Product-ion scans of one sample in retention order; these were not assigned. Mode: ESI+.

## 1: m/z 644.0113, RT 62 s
++++ (50-100%):
644.012
+++ (15-50%):
602.032
++ (4-15%):
136.063, 206.987, 455.990, 517.995, 582.017, 601.970, 603.020, 622.023
+ (0-4%):
207.951, 287.941, 308.936, 479.986

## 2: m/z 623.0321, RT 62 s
++++ (50-100%):
540.006, 623.032
+++ (15-50%):
393.970, 455.987, 475.993, 477.988, 558.017
++ (4-15%):
289.942, 331.954, 351.960, 413.977, 415.971, 457.984, 541.009

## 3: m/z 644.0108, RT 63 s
++++ (50-100%):
602.023, 644.014
+++ (15-50%):
455.992, 582.019, 603.038
++ (4-15%):
298.984, 477.990, 517.999, 540.008, 562.012, 597.964, 602.999, 619.962, 638.973

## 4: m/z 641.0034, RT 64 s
++++ (50-100%):
602.024
++ (4-15%):
517.998, 539.998, 582.010, 603.028, 640.997
+ (0-4%):
455.992, 540.994, 581.953, 583.029, 585.075, 601.896, 622.026, 637.976

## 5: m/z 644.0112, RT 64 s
++++ (50-100%):
602.022, 644.009
+++ (15-50%):
582.010, 603.033
++ (4-15%):
310.996, 354.958, 393.959, 455.994, 477.990, 518.011, 539.999, 562.014, 617.960, 639.972

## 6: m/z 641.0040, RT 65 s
++++ (50-100%):
602.024
+++ (15-50%):
603.025
++ (4-15%):
539.988, 582.015, 641.008
+ (0-4%):
310.011, 518.001, 522.000, 538.009, 540.999, 562.025, 602.939, 619.971, 622.068

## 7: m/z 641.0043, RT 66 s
++++ (50-100%):
602.025
++ (4-15%):
540.012, 582.009, 603.031, 641.004
+ (0-4%):
393.973, 455.984, 477.991, 538.010, 562.009, 617.973, 637.956

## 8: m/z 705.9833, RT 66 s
++++ (50-100%):
602.025, 644.014, 705.981
+++ (15-50%):
582.015, 603.031, 645.011
++ (4-15%):
337.191, 393.985, 601.959, 622.023, 665.970, 678.005, 685.973, 686.003

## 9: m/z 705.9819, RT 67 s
++++ (50-100%):
602.026, 644.013, 705.981
+++ (15-50%):
582.029
++ (4-15%):
538.008, 601.955, 603.027, 621.996, 622.028, 645.943, 646.022, 677.987, 685.974, 686.975

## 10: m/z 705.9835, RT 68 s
++++ (50-100%):
602.021, 644.010, 705.988
+++ (15-50%):
582.021, 685.974
++ (4-15%):
453.989, 518.000, 520.002, 562.006, 601.905, 603.026, 622.027, 639.967, 645.003

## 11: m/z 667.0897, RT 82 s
++++ (50-100%):
622.026
+++ (15-50%):
623.037
++ (4-15%):
540.004, 602.025, 621.923
+ (0-4%):
191.955, 393.981, 413.986, 457.988, 477.994, 558.049, 559.047, 622.960, 624.063

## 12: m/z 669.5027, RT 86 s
++++ (50-100%):
622.033
+++ (15-50%):
602.024
++ (4-15%):
170.961, 373.968, 393.968, 455.967, 477.988, 540.014, 582.017, 603.026, 623.039, 640.012
+ (0-4%):
231.096, 645.176

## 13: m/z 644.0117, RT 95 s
++++ (50-100%):
602.022, 644.017
+++ (15-50%):
603.024
++ (4-15%):
318.003, 393.977, 455.981, 518.009, 538.023, 540.019, 562.014, 582.013, 617.979, 619.960, 637.969

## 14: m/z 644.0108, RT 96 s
++++ (50-100%):
602.025, 644.013
+++ (15-50%):
603.024
++ (4-15%):
309.957, 393.972, 455.986, 517.996, 538.005, 540.015, 562.008, 563.013, 582.015, 617.951, 637.988

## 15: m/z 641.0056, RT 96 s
++++ (50-100%):
602.025
++ (4-15%):
540.008, 582.025, 603.024, 641.002
+ (0-4%):
497.989, 518.005, 538.030, 539.927, 541.421, 562.011, 601.859, 601.964, 604.028

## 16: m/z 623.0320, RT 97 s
++++ (50-100%):
540.006, 623.031
+++ (15-50%):
393.969, 455.987, 475.992, 477.988, 558.016
++ (4-15%):
289.943, 331.954, 351.960, 413.976, 415.972, 457.982, 541.008

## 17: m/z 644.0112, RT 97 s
++++ (50-100%):
602.024, 644.010
+++ (15-50%):
582.014, 603.023
++ (4-15%):
393.975, 455.989, 509.929, 520.008, 538.031, 539.999, 562.001, 604.028, 637.969, 639.980

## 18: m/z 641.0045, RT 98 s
++++ (50-100%):
602.022
++ (4-15%):
518.004, 603.032, 641.007
+ (0-4%):
393.976, 477.997, 538.012, 539.991, 541.998, 582.006, 583.024, 604.036, 622.021, 624.013

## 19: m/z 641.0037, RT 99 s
++++ (50-100%):
602.022
+++ (15-50%):
603.027, 641.005
++ (4-15%):
540.009, 582.018
+ (0-4%):
518.002, 562.022, 601.935, 604.034, 619.959, 637.965

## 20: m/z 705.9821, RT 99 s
++++ (50-100%):
602.022, 644.011, 705.980
++ (4-15%):
112.990, 519.004, 521.030, 582.026, 603.025, 622.030, 637.964, 645.015, 667.343, 685.966, 703.970

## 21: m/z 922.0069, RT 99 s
++++ (50-100%):
922.014
++ (4-15%):
286.912, 292.930, 301.073, 419.092, 552.994, 622.017, 713.978, 789.995
+ (0-4%):
593.970

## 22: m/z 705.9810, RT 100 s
++++ (50-100%):
602.021, 644.011, 705.985
+++ (15-50%):
582.012, 645.015
++ (4-15%):
455.985, 520.001, 538.000, 603.021, 622.024, 639.963, 643.924, 657.967, 685.963

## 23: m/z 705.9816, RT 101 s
++++ (50-100%):
602.017, 644.020, 705.984
++ (4-15%):
206.973, 401.054, 562.010, 582.015, 603.033, 639.976, 644.937, 645.004, 657.980, 685.978, 703.978

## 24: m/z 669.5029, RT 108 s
++++ (50-100%):
622.032
+++ (15-50%):
540.004, 602.016, 623.028
++ (4-15%):
325.080, 353.954, 455.987, 603.019, 617.984, 624.039, 641.015
+ (0-4%):
344.877, 459.982, 624.084

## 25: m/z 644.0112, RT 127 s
++++ (50-100%):
602.026, 644.012
++ (4-15%):
327.969, 393.957, 398.967, 435.984, 455.992, 479.975, 518.006, 540.010, 582.014, 603.030, 637.978, 639.965

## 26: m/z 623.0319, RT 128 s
++++ (50-100%):
540.006, 623.032
+++ (15-50%):
393.970, 455.987, 475.993, 477.989, 558.016
++ (4-15%):
289.943, 331.954, 351.961, 413.976, 415.972, 457.983, 541.010

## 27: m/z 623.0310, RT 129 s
++++ (50-100%):
540.005, 623.032
+++ (15-50%):
393.970, 455.987, 475.992, 477.988, 558.017
++ (4-15%):
289.943, 331.953, 351.959, 413.975, 415.972, 457.983, 541.009

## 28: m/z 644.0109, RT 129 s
++++ (50-100%):
602.021, 644.013
+++ (15-50%):
582.016
++ (4-15%):
393.983, 455.985, 518.007, 540.010, 561.991, 603.037, 604.028, 619.960, 639.965, 640.970, 640.999

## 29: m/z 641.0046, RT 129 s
++++ (50-100%):
602.021
+++ (15-50%):
641.009
++ (4-15%):
539.995, 582.017, 603.026
+ (0-4%):
186.964, 357.128, 393.974, 517.999, 601.903, 637.963

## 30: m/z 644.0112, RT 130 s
++++ (50-100%):
602.023, 644.013
+++ (15-50%):
603.027
++ (4-15%):
99.997, 204.981, 455.983, 518.006, 540.008, 541.011, 541.998, 562.021, 582.017, 639.961, 641.004

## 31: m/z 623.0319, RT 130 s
++++ (50-100%):
540.007, 623.033
+++ (15-50%):
393.971, 455.987, 475.994, 477.990, 558.018
++ (4-15%):
289.944, 331.954, 351.960, 413.977, 415.974, 457.985, 541.010

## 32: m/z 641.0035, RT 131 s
++++ (50-100%):
602.024
+++ (15-50%):
603.032, 641.000
++ (4-15%):
582.010
+ (0-4%):
337.195, 393.974, 455.992, 477.985, 517.977, 518.003, 538.022, 540.011, 604.030, 622.024

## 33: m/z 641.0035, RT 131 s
++++ (50-100%):
602.022
++ (4-15%):
518.010, 540.003, 582.017, 603.023, 641.011
+ (0-4%):
255.021, 455.988, 538.023, 542.003, 561.998, 583.019, 622.037

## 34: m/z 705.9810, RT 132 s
++++ (50-100%):
602.022, 644.009, 705.982
++ (4-15%):
138.988, 164.935, 394.017, 457.981, 562.027, 582.014, 603.027, 622.025, 645.011, 685.968
+ (0-4%):
337.208

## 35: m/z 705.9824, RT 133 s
++++ (50-100%):
602.025, 644.010, 705.982
+++ (15-50%):
582.027
++ (4-15%):
276.887, 495.992, 538.018, 603.040, 622.028, 637.993, 645.019, 665.962, 685.907, 685.969

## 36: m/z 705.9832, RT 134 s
++++ (50-100%):
602.024, 644.004, 705.977
+++ (15-50%):
582.011, 622.029
++ (4-15%):
393.974, 437.938, 511.125, 603.027, 643.907, 645.008, 646.005, 649.976, 685.972

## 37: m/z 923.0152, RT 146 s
++++ (50-100%):
301.072
+++ (15-50%):
302.071, 303.070, 923.019
++ (4-15%):
301.147, 301.190, 335.891, 622.031, 644.004
+ (0-4%):
306.239, 307.147, 645.004, 822.989, 918.072

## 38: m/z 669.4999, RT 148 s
++++ (50-100%):
622.028
+++ (15-50%):
540.021, 602.029, 623.025
++ (4-15%):
120.981, 186.013, 348.988, 455.976, 477.980, 537.942, 592.709, 603.010, 648.997, 659.969

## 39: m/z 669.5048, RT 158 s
++++ (50-100%):
602.027, 622.036
+++ (15-50%):
540.006
++ (4-15%):
274.922, 393.971, 455.999, 477.990, 558.022, 603.539, 623.027, 637.979, 641.006, 641.497, 648.988

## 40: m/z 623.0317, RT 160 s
++++ (50-100%):
540.006, 623.033
+++ (15-50%):
393.970, 455.988, 475.993, 477.989, 558.018
++ (4-15%):
289.942, 331.953, 351.960, 413.977, 415.972, 457.983, 541.009

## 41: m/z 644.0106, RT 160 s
++++ (50-100%):
602.022
+++ (15-50%):
603.032, 644.011
++ (4-15%):
455.984, 518.004, 540.007, 562.022, 582.019, 604.026, 637.977, 639.964
+ (0-4%):
373.966, 563.012, 640.992

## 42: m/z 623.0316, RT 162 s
++++ (50-100%):
540.005, 623.031
+++ (15-50%):
393.970, 455.987, 475.992, 477.989, 558.016
++ (4-15%):
289.943, 331.953, 351.960, 413.977, 415.971, 457.983, 541.009

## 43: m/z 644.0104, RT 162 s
++++ (50-100%):
602.023
+++ (15-50%):
582.010, 603.027, 644.012
++ (4-15%):
371.962, 455.993, 518.012, 540.016, 562.014, 583.034, 599.961, 637.980, 639.966
+ (0-4%):
641.013

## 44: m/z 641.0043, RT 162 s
++++ (50-100%):
602.022
++ (4-15%):
518.005, 540.007, 582.010, 603.026, 640.997
+ (0-4%):
519.996, 539.019, 539.950, 604.016, 637.985

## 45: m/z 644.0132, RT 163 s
++++ (50-100%):
602.025, 644.011
+++ (15-50%):
582.022, 603.027
++ (4-15%):
393.973, 455.985, 476.009, 518.009, 521.989, 538.017, 540.015, 542.005, 562.018, 639.953

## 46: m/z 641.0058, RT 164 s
++++ (50-100%):
602.028
+++ (15-50%):
603.028
++ (4-15%):
540.008, 582.024
+ (0-4%):
119.081, 316.941, 518.011, 519.994, 538.028, 622.036, 637.964

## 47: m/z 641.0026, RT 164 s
++++ (50-100%):
602.024
+++ (15-50%):
603.027
++ (4-15%):
518.001, 582.022, 637.973, 641.008
+ (0-4%):
393.972, 455.991, 519.999, 540.007, 541.998, 604.024

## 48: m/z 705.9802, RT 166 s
++++ (50-100%):
602.026, 644.011
+++ (15-50%):
645.013, 705.988
++ (4-15%):
455.987, 514.962, 541.197, 582.024, 598.035, 603.021, 622.026, 646.026, 677.988, 685.992

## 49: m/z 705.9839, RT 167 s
++++ (50-100%):
602.017, 644.012
+++ (15-50%):
645.017, 705.980
++ (4-15%):
308.895, 582.017, 601.963, 603.022, 621.897, 622.042, 623.038, 657.968, 659.998, 685.983

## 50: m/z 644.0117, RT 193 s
++++ (50-100%):
602.023, 644.015
+++ (15-50%):
603.026
++ (4-15%):
248.979, 270.976, 391.974, 455.987, 477.992, 518.004, 540.011, 561.993, 582.011, 604.022, 640.994

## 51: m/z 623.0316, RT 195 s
++++ (50-100%):
540.005, 623.031
+++ (15-50%):
393.970, 455.987, 475.993, 477.989, 558.016
++ (4-15%):
289.943, 331.953, 351.960, 413.976, 415.972, 457.983, 541.009

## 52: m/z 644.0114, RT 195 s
++++ (50-100%):
602.021, 644.010
++ (4-15%):
435.974, 518.008, 537.991, 540.003, 542.007, 561.995, 582.021, 603.029, 604.023, 617.969, 637.968, 642.010

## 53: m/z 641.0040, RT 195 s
++++ (50-100%):
602.021
++ (4-15%):
518.005, 540.005, 582.018, 603.027, 641.011
+ (0-4%):
331.948, 455.994, 510.406, 583.010, 601.937, 604.050, 622.021, 637.981

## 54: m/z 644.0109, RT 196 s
++++ (50-100%):
602.024, 644.013
+++ (15-50%):
582.018
++ (4-15%):
186.966, 455.986, 518.008, 538.022, 540.007, 562.015, 603.021, 604.027, 637.973, 639.978
+ (0-4%):
310.967

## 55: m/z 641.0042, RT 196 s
++++ (50-100%):
602.022
+++ (15-50%):
603.024, 641.003
++ (4-15%):
538.008, 540.007, 582.019
+ (0-4%):
413.992, 480.808, 518.004, 583.023, 601.907, 601.957, 604.046, 622.013

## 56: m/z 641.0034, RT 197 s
++++ (50-100%):
602.024
++ (4-15%):
540.005, 562.014, 582.013, 603.026, 641.000
+ (0-4%):
455.995, 477.999, 542.005, 637.975

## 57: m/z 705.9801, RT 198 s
++++ (50-100%):
644.011
+++ (15-50%):
602.022, 705.980
++ (4-15%):
137.106, 466.029, 538.021, 542.003, 575.954, 582.010, 622.026, 645.023, 646.018, 657.991, 685.982

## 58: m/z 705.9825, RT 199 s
++++ (50-100%):
644.012
+++ (15-50%):
582.013, 602.022, 622.031, 705.987
++ (4-15%):
129.112, 481.310, 603.030, 618.966, 641.009, 643.901, 645.019, 657.981, 685.990

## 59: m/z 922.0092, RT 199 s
++++ (50-100%):
922.013
++ (4-15%):
293.915, 301.206, 622.029, 643.999, 677.985
+ (0-4%):
220.966, 231.059, 308.054, 315.901, 358.907, 562.947, 850.912, 898.215

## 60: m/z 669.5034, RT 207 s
++++ (50-100%):
602.029, 622.031
+++ (15-50%):
623.036
++ (4-15%):
135.009, 307.947, 308.091, 377.203, 393.969, 539.998, 552.189, 582.033, 603.018, 608.999, 657.988

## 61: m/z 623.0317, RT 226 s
++++ (50-100%):
540.007, 623.032
+++ (15-50%):
393.970, 413.976, 455.987, 475.993, 477.989, 558.017
++ (4-15%):
289.943, 331.954, 351.961, 415.972, 457.983, 541.008

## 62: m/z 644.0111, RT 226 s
++++ (50-100%):
602.019, 644.009
+++ (15-50%):
518.005, 582.007, 603.031
++ (4-15%):
247.926, 274.931, 455.980, 538.020, 540.000, 583.021, 619.957, 639.958, 640.974

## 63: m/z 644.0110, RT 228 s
++++ (50-100%):
602.024, 644.009
+++ (15-50%):
603.031
++ (4-15%):
311.950, 393.977, 435.981, 518.009, 538.006, 540.010, 582.029, 583.027, 601.953, 637.981, 639.971

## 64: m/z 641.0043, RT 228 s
++++ (50-100%):
602.023
+++ (15-50%):
603.026
++ (4-15%):
518.003, 540.008, 582.011, 641.003
+ (0-4%):
189.014, 318.977, 371.969, 455.984, 562.006, 583.010, 601.929, 622.050

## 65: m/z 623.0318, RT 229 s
++++ (50-100%):
540.006, 623.033
+++ (15-50%):
393.971, 455.988, 475.993, 477.989, 558.016
++ (4-15%):
289.944, 331.953, 351.959, 413.977, 415.972, 457.983, 541.008

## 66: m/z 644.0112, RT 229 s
++++ (50-100%):
602.023, 644.011
++ (4-15%):
455.983, 518.007, 520.003, 522.011, 538.018, 540.006, 542.020, 562.010, 582.014, 603.027, 619.948, 639.978

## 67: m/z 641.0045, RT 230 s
++++ (50-100%):
602.021
+++ (15-50%):
603.022
++ (4-15%):
518.012, 540.004, 582.024, 640.999
+ (0-4%):
194.048, 224.023, 339.995, 374.961, 456.002, 538.009, 637.955, 637.997

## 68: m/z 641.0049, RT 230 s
++++ (50-100%):
602.026
++ (4-15%):
539.997, 582.012, 601.947, 603.024, 641.006
+ (0-4%):
393.961, 518.021, 520.005, 541.014, 541.996, 604.020, 622.030, 631.004

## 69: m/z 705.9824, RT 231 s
++++ (50-100%):
602.022, 644.014
+++ (15-50%):
645.012, 705.986
++ (4-15%):
337.204, 518.001, 575.895, 581.993, 605.695, 619.958, 622.046, 641.023, 665.029, 685.977

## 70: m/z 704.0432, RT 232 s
++++ (50-100%):
644.017
+++ (15-50%):
602.024
++ (4-15%):
136.083, 164.925, 183.016, 335.191, 381.022, 382.257, 582.022, 622.039, 641.504, 645.025, 646.003, 685.980

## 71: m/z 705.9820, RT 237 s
++++ (50-100%):
644.013
+++ (15-50%):
602.016, 645.009
++ (4-15%):
175.028, 279.051, 282.963, 400.824, 449.124, 476.791, 498.823, 600.987, 601.976, 622.009, 653.247

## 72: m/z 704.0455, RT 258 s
++++ (50-100%):
644.011
+++ (15-50%):
602.020
++ (4-15%):
98.994, 242.990, 307.123, 351.956, 478.000, 480.187, 521.418, 622.034, 640.990, 645.018, 685.985

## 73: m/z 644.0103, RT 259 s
++++ (50-100%):
602.022, 644.011
+++ (15-50%):
603.024
++ (4-15%):
393.971, 456.004, 499.988, 518.015, 538.014, 540.010, 562.002, 582.021, 619.971, 622.038, 637.967

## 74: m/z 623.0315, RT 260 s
++++ (50-100%):
540.006, 623.032
+++ (15-50%):
393.970, 415.972, 455.987, 475.993, 477.989, 558.017
++ (4-15%):
289.943, 331.953, 351.959, 413.976, 457.983, 541.009

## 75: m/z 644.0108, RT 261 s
++++ (50-100%):
602.019, 644.009
+++ (15-50%):
518.003, 582.008
++ (4-15%):
248.969, 393.968, 478.991, 540.004, 583.019, 603.027, 604.018, 619.967, 637.980, 639.942

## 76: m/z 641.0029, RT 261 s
++++ (50-100%):
602.020
+++ (15-50%):
603.021
++ (4-15%):
540.006, 562.005, 601.914, 637.981, 640.999
+ (0-4%):
317.992, 331.048, 455.982, 477.989, 538.008, 582.011, 617.987

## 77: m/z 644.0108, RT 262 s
++++ (50-100%):
602.025, 644.013
+++ (15-50%):
603.028
++ (4-15%):
163.001, 348.968, 393.972, 455.995, 518.009, 538.012, 540.006, 582.027, 622.028, 637.981, 639.980

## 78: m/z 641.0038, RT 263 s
++++ (50-100%):
602.024
+++ (15-50%):
641.001
++ (4-15%):
340.000, 455.986, 518.008, 582.016, 603.024, 622.040
+ (0-4%):
169.021, 333.950, 337.209, 538.006, 543.022, 601.903

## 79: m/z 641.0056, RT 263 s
++++ (50-100%):
602.026
+++ (15-50%):
603.028
++ (4-15%):
393.966, 540.003, 582.006, 604.024, 641.014
+ (0-4%):
340.730, 475.985, 522.868, 557.203, 562.005, 617.966, 637.975

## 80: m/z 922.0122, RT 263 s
++++ (50-100%):
922.012
++ (4-15%):
245.117, 322.996, 355.079, 440.798, 519.991, 557.102, 644.020, 685.006, 717.994, 790.998
+ (0-4%):
378.850, 634.167, 728.958

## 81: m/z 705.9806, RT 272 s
++++ (50-100%):
644.011
+++ (15-50%):
602.027, 685.994, 705.983
++ (4-15%):
155.018, 235.054, 240.951, 359.262, 451.472, 562.004, 603.030, 622.039, 645.014, 659.990

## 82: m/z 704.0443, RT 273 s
++++ (50-100%):
644.001
+++ (15-50%):
602.026
++ (4-15%):
178.949, 190.970, 229.092, 348.883, 416.996, 474.928, 509.057, 535.099, 645.012

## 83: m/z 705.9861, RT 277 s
++++ (50-100%):
644.010
+++ (15-50%):
602.005
++ (4-15%):
140.965, 345.108, 424.874, 602.051, 603.026, 613.011, 622.048, 645.012, 678.011, 685.972, 689.031, 705.978

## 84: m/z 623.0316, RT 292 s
++++ (50-100%):
540.005, 623.032
+++ (15-50%):
393.969, 455.987, 475.994, 477.988, 558.016
++ (4-15%):
289.944, 331.952, 351.961, 413.977, 415.973, 457.985, 541.011

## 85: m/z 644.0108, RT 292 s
++++ (50-100%):
602.023, 644.008
+++ (15-50%):
603.026
++ (4-15%):
287.958, 353.952, 415.969, 455.994, 477.985, 479.988, 500.737, 538.017, 562.012, 582.007, 637.974

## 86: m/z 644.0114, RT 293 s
++++ (50-100%):
602.021, 644.006
+++ (15-50%):
603.028
++ (4-15%):
233.001, 321.017, 373.961, 456.005, 477.924, 518.012, 520.005, 542.003, 562.021, 582.008, 637.972

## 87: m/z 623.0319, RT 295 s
++++ (50-100%):
540.006, 623.031
+++ (15-50%):
393.969, 413.977, 455.987, 475.994, 477.989, 558.016
++ (4-15%):
289.943, 331.953, 351.960, 415.973, 457.986, 541.009

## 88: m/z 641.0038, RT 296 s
++++ (50-100%):
602.021
+++ (15-50%):
603.023
++ (4-15%):
453.170, 455.986, 539.984, 637.980, 640.995
+ (0-4%):
233.086, 369.201, 477.986, 489.075, 539.007, 582.005, 619.967

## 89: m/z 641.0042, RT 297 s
++++ (50-100%):
602.020
+++ (15-50%):
603.021
++ (4-15%):
518.004, 539.999, 582.027, 604.032, 619.964, 637.983, 641.008
+ (0-4%):
386.775, 477.980, 562.032, 583.019, 638.966

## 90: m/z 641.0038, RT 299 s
++++ (50-100%):
602.023
++ (4-15%):
538.000, 582.031, 603.035, 641.004
+ (0-4%):
123.045, 192.858, 337.218, 455.964, 500.012, 501.980, 519.006, 540.983, 602.122

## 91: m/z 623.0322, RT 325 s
++++ (50-100%):
540.006, 623.032
+++ (15-50%):
393.970, 455.986, 475.993, 477.989, 558.017
++ (4-15%):
289.943, 331.954, 351.959, 413.977, 415.971, 457.982, 541.010

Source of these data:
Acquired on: maXis
Study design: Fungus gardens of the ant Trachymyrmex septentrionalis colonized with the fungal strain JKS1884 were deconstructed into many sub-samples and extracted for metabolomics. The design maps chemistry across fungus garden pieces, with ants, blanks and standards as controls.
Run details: method: C18 reverse phase, ESI positive, maXis Q-TOF; run type: blank
Study: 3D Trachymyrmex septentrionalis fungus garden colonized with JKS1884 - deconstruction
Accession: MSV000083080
